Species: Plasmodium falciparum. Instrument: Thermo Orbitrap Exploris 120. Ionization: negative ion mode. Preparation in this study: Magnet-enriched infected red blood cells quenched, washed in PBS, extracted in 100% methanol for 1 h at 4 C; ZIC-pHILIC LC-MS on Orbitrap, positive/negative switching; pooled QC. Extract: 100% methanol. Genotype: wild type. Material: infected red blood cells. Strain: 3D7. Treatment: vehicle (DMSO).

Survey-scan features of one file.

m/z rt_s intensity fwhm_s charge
75.278 359 1.7e6 4 -
199.090 359 1.7e6 9 -
181.992 359 1.6e6 3 1
729.521 360 1.1e7 11 1
192.083 360 8.5e6 5 -
743.537 360 7.2e6 11 1
757.552 360 3.0e6 11 1
837.571 360 2.1e6 4 1
178.568 360 1.1e6 5 -
451.329 361 1.6e8 5 1
677.497 361 1.2e8 4 1
739.498 361 6.9e7 4 1
225.161 361 6.8e7 5 1
385.234 361 5.5e7 5 1
513.329 361 5.1e7 5 1
178.067 361 2.5e7 4 -
185.075 361 2.0e7 4 2
391.285 361 1.0e7 4 1
75.278 361 5.8e6 3 -
611.403 361 5.7e6 5 1
237.124 361 5.6e6 5 1
487.306 361 5.6e6 6 1
357.141 361 5.1e6 4 1
181.992 361 4.7e6 3 1
371.157 361 4.6e6 5 1
753.514 361 3.4e6 4 1
82.167 361 3.3e6 4 -
527.345 361 3.0e6 4 1
75.390 361 2.3e6 4 -
517.319 361 2.3e6 4 2
115.076 361 2.0e6 4 -
524.327 361 2.0e6 4 2
179.065 361 1.7e6 4 -
242.176 361 1.5e6 4 1
110.025 361 1.5e6 4 -
404.235 361 1.5e6 4 -
186.073 361 1.3e6 5 -
82.279 361 1.3e6 4 -
411.243 361 1.2e6 5 2
171.066 361 1.0e6 4 -
